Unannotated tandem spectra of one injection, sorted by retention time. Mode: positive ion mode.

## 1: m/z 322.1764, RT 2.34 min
m/z: 108.044 124.076 135.089 138.090 163.085 164.086 167.077 168.063 180.087 181.095 182.101 185.092
Height: 0.14 0.06 0.09 0.52 0.33 0.07 0.05 0.21 0.07 1.00 0.05 0.08

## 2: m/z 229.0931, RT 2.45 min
m/z: 115.054 143.068 158.071 175.038 183.091 184.008 184.093 202.016 213.054 214.062
Height: 0.05 0.05 0.05 0.07 1.00 0.08 0.16 0.07 0.08 0.07

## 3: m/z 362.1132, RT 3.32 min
m/z: 217.041 218.044 229.040 231.055 302.058 303.065 344.103 345.106 362.115
Height: 0.16 0.04 0.04 0.10 0.05 0.06 1.00 0.08 0.43

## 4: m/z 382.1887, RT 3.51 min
m/z: 162.093 164.079 180.102 183.148 287.143 293.170 304.142 305.157 331.167 347.164 349.187 380.245 382.185
Height: 0.18 0.17 0.38 0.28 0.26 0.18 0.16 0.25 0.20 0.17 0.60 0.28 1.00

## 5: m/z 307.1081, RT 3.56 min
m/z: 110.068 120.079 217.041 218.043 248.057 289.097 290.099 307.109
Height: 0.05 0.07 0.70 0.14 0.06 1.00 0.13 0.42

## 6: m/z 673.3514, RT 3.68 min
m/z: 209.071 301.163 487.268 488.272 615.309 616.312 617.313 673.351
Height: 0.06 0.04 0.21 0.08 0.53 0.17 0.06 1.00

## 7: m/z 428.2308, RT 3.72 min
m/z: 89.058 98.006 124.076 133.084 166.084 176.067 177.110 180.100 233.071 262.124 288.133 339.163 426.217 428.229
Height: 0.10 0.08 0.05 0.10 0.05 0.04 0.06 0.08 0.04 0.04 0.05 0.05 0.04 1.00

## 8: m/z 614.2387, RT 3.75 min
m/z: 84.080 108.042 125.105 140.015 156.010 163.059 243.150 259.143 260.150 261.158 277.154 279.169 331.149 390.185 416.164 417.165 440.215 441.219 457.217 611.324 611.827 612.327
Height: 0.24 0.09 0.10 0.20 1.00 0.09 0.09 0.42 0.51 0.17 0.19 0.10 0.09 0.10 0.45 0.16 0.76 0.21 0.08 0.28 0.13 0.13

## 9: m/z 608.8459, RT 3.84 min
m/z: 89.058 133.084 330.159 331.168 348.209 358.152 359.160 360.161 464.217 465.223 466.230 482.228 483.232 589.299
Height: 0.09 0.10 0.05 0.05 0.04 0.26 1.00 0.17 0.13 0.14 0.05 0.28 0.14 0.07

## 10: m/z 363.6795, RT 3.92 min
m/z: 120.080 124.074 125.077 134.094 138.090 164.064 183.091 211.087 213.105 225.101 243.111 244.116 253.096 254.099 271.107 272.107 287.099 289.118 303.098 335.069 344.138 353.079
Height: 0.07 1.00 0.17 0.06 0.27 0.07 0.17 0.10 0.07 0.28 0.37 0.09 0.21 0.08 0.83 0.23 0.06 0.09 0.06 0.19 0.13 0.10

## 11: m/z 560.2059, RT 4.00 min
m/z: 84.080 108.045 129.068 143.119 156.010 166.085 200.141 216.136 230.119 248.126 295.126 334.130 341.191 387.192 403.186 404.194 405.200 408.194 421.200 433.162 558.296 560.208
Height: 0.39 0.05 0.06 0.05 0.35 0.06 0.18 0.15 0.07 0.09 0.04 0.13 0.04 0.10 0.13 1.00 0.19 0.05 0.14 0.05 0.12 0.09

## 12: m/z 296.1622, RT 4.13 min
m/z: 81.056 96.082 110.059 124.075 125.081 136.074 162.088 164.070 165.073 180.103 210.116 211.123 212.128 224.129 225.138 256.119 269.130 270.134 271.145 283.144 285.159 286.162
Height: 0.10 0.08 0.43 1.00 0.44 0.29 0.06 0.35 0.07 0.12 0.07 0.33 0.16 0.06 0.24 0.07 0.13 0.10 0.12 0.15 0.53 0.09

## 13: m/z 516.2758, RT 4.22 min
m/z: 180.102 396.325 397.330 398.330 514.266 516.276
Height: 0.01 0.34 0.10 0.02 0.01 1.00

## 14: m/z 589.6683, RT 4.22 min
m/z: 89.059 133.085 177.113 343.164 344.168 349.184 393.207 406.210 421.237 434.214 437.239 464.217 465.220 466.233 467.238 481.262 482.263 525.289 569.309
Height: 0.14 0.09 0.07 1.00 0.27 0.05 0.06 0.06 0.05 0.04 0.05 0.17 0.13 0.20 0.08 0.07 0.05 0.07 0.09

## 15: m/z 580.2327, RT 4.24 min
m/z: 69.033 84.079 113.059 156.010 157.012 172.005 215.049 217.144 218.154 241.100 253.192 261.160 273.091 279.171 388.199 405.202 406.211 407.215 416.164 424.190 425.193 426.188
Height: 0.24 0.20 0.50 0.69 0.07 0.13 0.08 0.08 0.12 0.15 0.10 0.09 0.28 0.08 0.17 0.07 0.64 0.19 0.08 1.00 0.23 0.09

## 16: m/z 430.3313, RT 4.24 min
m/z: 98.003 100.074 124.073 128.069 156.103 157.101 161.133 166.086 180.102 255.208 273.225 343.161 344.171 412.210 414.145 430.331
Height: 0.05 0.03 0.03 0.23 0.03 0.04 0.09 0.04 0.11 0.06 0.07 0.12 0.04 0.03 0.06 1.00

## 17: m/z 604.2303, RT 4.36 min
m/z: 124.074 156.010 180.101 181.104 263.138 301.154 303.169 304.174 414.181 415.182 430.178 458.170 602.211 604.229
Height: 0.06 0.04 1.00 0.07 0.06 0.04 0.38 0.09 0.21 0.08 0.06 0.05 0.09 0.20

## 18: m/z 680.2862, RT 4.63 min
m/z: 69.032 113.059 156.010 192.101 263.174 264.085 266.150 288.053 301.153 317.185 343.165 389.171 392.201 408.193 524.243 525.244 554.253 589.267 590.267 591.270 677.335 678.334
Height: 0.23 0.48 0.22 0.97 0.18 0.20 0.17 0.22 0.24 0.19 0.17 0.20 0.33 0.25 0.40 0.16 0.18 0.39 0.88 0.22 1.00 0.31

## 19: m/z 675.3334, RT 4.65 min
m/z: 98.006 100.075 139.086 151.086 153.064 169.095 192.099 196.108 250.158 266.150 267.155 349.172 393.162 447.276 473.258 474.260 588.264 589.268 590.269 675.332
Height: 0.06 0.16 0.08 0.14 0.06 0.08 0.09 0.25 0.04 0.29 0.05 0.05 0.13 0.05 0.11 0.06 1.00 0.45 0.13 0.96

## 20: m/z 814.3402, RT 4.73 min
m/z: 442.156 628.258 629.260 641.289 642.292 756.299 757.302 758.301 759.299 814.341
Height: 0.02 0.10 0.04 0.03 0.01 0.26 0.11 0.05 0.01 1.00

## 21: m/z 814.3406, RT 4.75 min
m/z: 442.157 628.258 629.264 630.259 641.290 642.294 756.300 757.302 758.304 759.304 814.340
Height: 0.02 0.10 0.04 0.01 0.03 0.01 0.27 0.12 0.04 0.01 1.00

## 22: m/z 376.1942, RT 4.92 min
m/z: 91.053 100.074 117.067 127.049 129.067 131.083 140.051 141.054 142.046 157.099 171.094 172.096 197.090 214.117 335.210 361.191
Height: 0.08 0.09 0.11 0.23 0.06 0.15 1.00 0.11 0.06 0.05 0.32 0.04 0.12 0.12 0.06 0.11

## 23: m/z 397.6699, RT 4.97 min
m/z: 91.052 98.004 99.006 100.001 117.068 127.048 131.084 138.035 140.052 143.083 145.097 155.026 156.045 169.079 187.089 195.057 198.085 213.068 250.098 252.173 268.108 361.188
Height: 0.06 1.00 0.08 0.04 0.06 0.06 0.08 0.22 0.07 0.06 0.06 0.29 0.08 0.13 0.08 0.13 0.06 0.12 0.08 0.15 0.20 0.05

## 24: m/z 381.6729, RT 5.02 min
m/z: 91.052 98.004 99.012 99.999 100.074 116.014 117.068 126.035 127.048 129.067 131.083 140.050 143.081 157.077 159.020 197.090 214.115 252.172 260.103 303.113 304.138 361.189
Height: 0.19 1.00 0.08 0.07 0.12 0.34 0.13 0.20 0.57 0.12 0.17 0.21 0.05 0.09 0.10 0.16 0.27 0.19 0.12 0.09 0.12 0.19

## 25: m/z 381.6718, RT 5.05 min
m/z: 91.052 98.004 99.013 100.073 116.014 117.066 126.035 127.048 128.052 129.069 131.083 140.050 143.083 157.076 159.018 186.089 197.089 214.114 252.171 260.104 303.111 361.184
Height: 0.13 1.00 0.10 0.12 0.33 0.16 0.15 0.75 0.10 0.10 0.23 0.27 0.07 0.09 0.17 0.08 0.13 0.25 0.16 0.10 0.13 0.22

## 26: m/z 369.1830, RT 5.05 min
m/z: 91.051 100.073 117.069 127.048 129.066 131.083 138.033 140.051 141.053 142.046 143.085 157.097 171.092 172.095 197.088 214.118 252.174 278.149 361.188
Height: 0.21 0.21 0.17 0.25 0.04 0.17 0.05 1.00 0.09 0.07 0.04 0.09 0.42 0.06 0.11 0.07 0.06 0.11 0.10

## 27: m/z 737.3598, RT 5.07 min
m/z: 166.083 448.196 448.252 449.263 465.284 480.207 491.263 492.262 509.268 567.275 568.277 569.283 737.353
Height: 0.06 0.04 0.14 0.04 0.11 0.08 0.18 0.12 0.07 1.00 0.34 0.08 0.06

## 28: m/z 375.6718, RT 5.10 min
m/z: 91.052 98.003 116.014 117.067 120.078 125.068 127.047 129.067 131.083 140.050 141.053 143.080 145.095 153.063 157.098 159.018 171.092 188.100 252.171 303.112 361.186
Height: 0.13 0.74 0.16 0.12 0.05 0.05 0.27 0.04 0.13 1.00 0.10 0.07 0.08 0.06 0.05 0.05 0.31 0.04 0.13 0.05 0.07

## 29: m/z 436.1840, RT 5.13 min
m/z: 92.047 108.042 120.078 129.067 146.094 156.008 157.011 202.155 241.096 392.194
Height: 0.05 0.15 0.08 0.04 0.05 1.00 0.08 0.07 0.10 0.06

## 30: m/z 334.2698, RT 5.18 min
m/z: 80.047 83.087 95.085 108.043 156.009 195.969 237.004 245.105 334.270
Height: 0.16 0.02 0.01 0.02 0.02 0.02 0.01 0.02 1.00

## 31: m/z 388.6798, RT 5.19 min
m/z: 91.051 98.003 100.073 116.015 117.066 127.047 128.052 129.066 131.083 140.050 143.081 156.008 157.099 159.019 171.091 197.091 214.115 252.171 303.109 304.137 361.186 362.187
Height: 0.22 1.00 0.18 0.48 0.14 0.61 0.10 0.13 0.25 0.64 0.12 0.93 0.24 0.10 0.20 0.20 0.44 0.11 0.12 0.14 0.29 0.11

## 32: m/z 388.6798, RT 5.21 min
m/z: 91.052 98.004 99.015 100.073 116.014 117.067 127.047 131.082 140.050 141.053 157.098 159.019 171.092 197.089 214.115 252.171 260.102 303.112 304.138 332.142 361.186 362.188
Height: 0.20 0.99 0.09 0.16 0.52 0.15 1.00 0.19 0.83 0.09 0.10 0.18 0.35 0.26 0.40 0.12 0.24 0.18 0.37 0.08 0.35 0.09

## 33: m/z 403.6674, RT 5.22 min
m/z: 91.052 98.004 99.004 99.999 120.079 129.068 131.083 138.034 140.050 153.065 155.024 156.044 169.076 183.071 187.087 195.055 213.063 228.093 250.098 268.107 308.803 397.146
Height: 0.06 1.00 0.05 0.05 0.04 0.05 0.12 0.23 0.09 0.23 0.34 0.07 0.10 0.30 0.16 0.13 0.06 0.10 0.09 0.12 0.05 0.06

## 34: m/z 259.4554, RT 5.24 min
m/z: 70.993 91.052 92.056 98.004 99.012 100.074 116.014 117.068 127.048 128.056 129.067 131.083 140.050 141.052 142.046 157.099 159.019 171.092
Height: 0.07 0.29 0.04 0.36 0.06 0.06 0.54 0.10 0.19 0.05 0.10 0.08 1.00 0.08 0.07 0.06 0.15 0.11

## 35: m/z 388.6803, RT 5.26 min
m/z: 91.052 98.004 99.014 100.074 116.014 117.067 127.048 128.051 131.083 140.050 143.082 157.098 159.020 171.092 197.089 214.115 252.171 260.103 303.112 304.137 361.188 362.190
Height: 0.24 1.00 0.11 0.14 0.51 0.17 0.74 0.05 0.19 0.56 0.06 0.07 0.15 0.18 0.17 0.24 0.06 0.12 0.15 0.11 0.14 0.05

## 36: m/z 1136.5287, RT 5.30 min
m/z: 273.157 392.197 418.175 464.214 465.219 466.224 589.297 590.305 680.335 744.300 802.378 888.379 889.375 890.375 891.388 980.487 981.498 982.483 1011.447 1012.448 1013.449 1136.526
Height: 0.03 0.02 0.02 0.02 0.02 0.02 0.07 0.03 0.01 0.02 0.03 0.09 0.06 0.02 0.01 0.07 0.04 0.02 0.05 0.04 0.01 1.00

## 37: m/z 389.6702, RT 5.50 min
m/z: 70.994 91.052 98.004 99.006 99.999 117.068 127.048 131.084 140.050 141.053 142.047 143.082 171.093 197.071 198.082 252.113 252.170 253.113 341.158 369.158
Height: 0.05 0.09 0.90 0.06 0.05 0.06 0.08 0.09 1.00 0.11 0.05 0.05 0.38 0.69 0.15 0.39 0.18 0.05 0.07 0.05

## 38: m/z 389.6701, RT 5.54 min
m/z: 91.052 98.003 99.008 99.999 117.066 127.046 131.085 140.050 141.052 143.083 145.095 171.093 197.072 198.079 252.113 252.171 253.175 341.156 361.186
Height: 0.05 1.00 0.06 0.05 0.06 0.06 0.04 0.85 0.07 0.04 0.05 0.25 0.62 0.12 0.34 0.12 0.06 0.06 0.05

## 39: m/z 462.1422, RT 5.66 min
m/z: 344.043 345.050 346.044 360.041 362.055 363.057 364.052 378.047 430.117 431.120 432.116 446.111 448.126 449.128 450.126 462.141
Height: 1.00 0.22 0.34 0.23 0.32 0.07 0.13 0.11 0.36 0.10 0.15 0.22 0.22 0.04 0.12 0.11

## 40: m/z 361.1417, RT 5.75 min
m/z: 70.993 91.053 98.004 117.068 120.078 131.083 140.050 141.054 142.047 171.092 197.072 252.171
Height: 0.04 0.07 0.43 0.06 0.05 0.07 1.00 0.07 0.04 0.19 0.08 0.12

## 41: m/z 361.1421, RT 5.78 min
m/z: 91.052 98.003 117.066 129.068 131.083 138.035 140.051 141.053 171.093 197.071 252.171
Height: 0.10 0.43 0.07 0.07 0.09 0.09 1.00 0.08 0.22 0.06 0.08

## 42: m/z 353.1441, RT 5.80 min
m/z: 70.993 91.052 98.005 100.000 117.068 140.050 141.052 142.048 146.094 171.092 188.049 227.079
Height: 0.05 0.09 0.37 0.06 0.06 1.00 0.07 0.05 0.05 0.18 0.05 0.06

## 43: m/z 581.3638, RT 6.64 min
m/z: 164.918 581.363
Height: 0.14 1.00

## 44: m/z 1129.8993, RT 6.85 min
m/z: 323.272 341.283 359.293 360.297
Height: 0.05 0.15 1.00 0.26

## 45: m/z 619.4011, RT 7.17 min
m/z: 269.936 289.941 311.946 329.960 331.953 351.956 353.957 373.965 393.971 395.970 413.974 415.972 455.988 457.983 475.994 477.990 540.006 541.007 558.015 619.404
Height: 0.04 0.07 0.05 0.05 0.13 0.10 0.06 0.05 0.21 0.05 0.17 0.12 0.21 0.07 0.22 0.33 1.00 0.06 0.30 0.50

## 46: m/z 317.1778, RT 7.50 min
m/z: 72.958 110.975 147.008 279.125 317.179
Height: 0.05 0.11 0.06 0.05 1.00

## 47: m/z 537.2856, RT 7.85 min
m/z: 422.239 437.264 441.212 449.237 497.276 498.276 508.247 509.293 510.292 522.272 523.269 537.286
Height: 0.05 0.12 0.13 0.04 0.47 0.11 0.04 0.42 0.14 0.04 0.04 1.00

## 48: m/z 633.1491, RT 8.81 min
m/z: 73.046 149.044 223.062 224.058 225.060 266.999 268.997 281.051 282.055 283.048 299.061 301.057 329.243 330.244 333.124 343.009 355.070 356.069 357.067 358.068 373.101 633.150
Height: 0.02 0.02 0.05 0.02 0.03 0.02 0.02 0.02 0.01 0.03 0.03 0.02 0.10 0.02 0.02 0.02 0.05 0.04 0.08 0.02 0.03 1.00

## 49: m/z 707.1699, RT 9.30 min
m/z: 184.887 223.060 225.040 227.042 266.995 281.051 299.058 301.061 341.017 343.008 355.068 356.072 357.066 358.068 359.025 359.065 361.026 427.313 428.323 429.090 431.084 707.168
Height: 0.02 0.03 0.02 0.01 0.02 0.02 0.01 0.03 0.02 0.02 0.07 0.03 0.06 0.01 0.02 0.01 0.02 0.02 0.01 0.01 0.02 1.00

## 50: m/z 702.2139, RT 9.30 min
m/z: 73.044 184.890 223.062 224.065 225.044 267.001 281.048 285.009 299.064 300.059 341.017 342.020 343.017 355.069 356.072 357.064 359.025 360.025 371.101 372.102 429.090 430.091
Height: 0.13 0.08 0.37 0.11 0.12 0.26 0.26 0.26 0.31 0.15 0.33 0.11 0.08 1.00 0.41 0.20 0.27 0.14 0.21 0.08 0.27 0.13

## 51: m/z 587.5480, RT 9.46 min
m/z: 80.946 184.887 346.790 558.021 587.548
Height: 0.02 0.03 0.03 0.01 1.00

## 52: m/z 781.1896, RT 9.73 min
m/z: 223.061 225.054 266.999 281.051 285.011 287.007 299.061 341.020 342.015 343.020 355.069 356.076 357.068 359.029 361.029 372.101 373.103 429.080 430.093 431.082 625.424 781.189
Height: 0.02 0.01 0.02 0.01 0.02 0.02 0.04 0.02 0.02 0.01 0.05 0.02 0.05 0.01 0.01 0.02 0.02 0.02 0.02 0.03 0.01 1.00

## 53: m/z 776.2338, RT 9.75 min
m/z: 73.044 223.065 224.063 267.000 281.049 285.010 297.086 299.060 300.061 341.016 355.070 356.070 357.071 359.028 360.033 361.026 371.102 372.105 373.097 429.082 430.089 445.121
Height: 0.08 0.37 0.06 0.08 0.24 0.13 0.07 0.33 0.07 0.27 1.00 0.38 0.19 0.22 0.08 0.06 0.29 0.15 0.14 0.11 0.08 0.06

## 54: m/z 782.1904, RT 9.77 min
m/z: 357.060 429.334 430.341 782.189
Height: 0.11 0.30 0.06 1.00

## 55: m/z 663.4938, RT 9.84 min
m/z: 128.030 140.069 162.909 184.882 334.233 342.776 403.259 421.266 422.272 429.335 558.457 576.459 577.468 578.475 601.503 645.483 647.489 663.492
Height: 0.03 0.01 0.01 0.01 0.04 0.01 0.02 0.14 0.03 0.02 0.01 0.12 0.03 0.01 0.01 0.06 0.01 1.00

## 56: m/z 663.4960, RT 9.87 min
m/z: 128.029 264.846 284.818 334.231 403.256 421.266 429.334 576.465 577.456 663.494
Height: 0.08 0.05 0.09 0.06 0.05 0.13 0.08 0.15 0.06 1.00

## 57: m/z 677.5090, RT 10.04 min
m/z: 80.948 120.089 216.924 226.951 284.814 348.246 435.284 443.348 590.482 591.478 659.492 677.507
Height: 0.04 0.03 0.04 0.05 0.08 0.03 0.09 0.05 0.10 0.05 0.03 1.00

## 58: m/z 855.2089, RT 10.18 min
m/z: 80.945 216.919 223.064 225.042 281.054 283.042 285.005 301.056 343.019 355.072 356.071 357.070 359.065 360.031 361.025 431.095 855.206
Height: 0.07 0.06 0.11 0.08 0.06 0.06 0.06 0.05 0.07 0.12 0.13 0.23 0.07 0.07 0.06 0.07 1.00

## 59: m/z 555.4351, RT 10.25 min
m/z: 80.948 158.963 555.437
Height: 0.06 0.06 1.00

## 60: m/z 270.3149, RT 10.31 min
m/z: 102.125 176.141 186.221 187.221 270.316
Height: 0.03 0.06 0.41 0.04 1.00

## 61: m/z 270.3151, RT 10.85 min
m/z: 102.127 186.220 270.316
Height: 0.14 0.48 1.00

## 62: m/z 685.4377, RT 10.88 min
m/z: 685.437
Height: 1.00

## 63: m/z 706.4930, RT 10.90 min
m/z: 200.950 216.923 226.949 439.214 495.262 496.264 551.327 552.334 553.336 607.391 608.403 663.453 664.461 703.427 706.496
Height: 0.09 0.21 0.12 0.06 0.50 0.15 0.58 0.15 0.05 0.42 0.27 0.26 0.16 0.06 1.00

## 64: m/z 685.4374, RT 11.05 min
m/z: 90.974 129.987 158.964 206.890 216.923 218.918 226.951 569.458 685.435
Height: 0.08 0.04 0.06 0.07 0.17 0.04 0.08 0.05 1.00

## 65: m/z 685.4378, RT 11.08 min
m/z: 158.963 216.923 218.922 226.950 569.444 570.455 682.611 685.438
Height: 0.07 0.18 0.09 0.17 0.10 0.06 0.05 1.00

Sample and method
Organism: Homo sapiens
Acquired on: maXis
Preparation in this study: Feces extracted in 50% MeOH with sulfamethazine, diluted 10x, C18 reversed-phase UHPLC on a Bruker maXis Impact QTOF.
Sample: clinical group: HIV infection with opioid and methamphetamine addiction; treatment: no buffer; material: feces; method: C18 RP-UHPLC, Bruker maXis Impact; extract: 50% methanol
Title: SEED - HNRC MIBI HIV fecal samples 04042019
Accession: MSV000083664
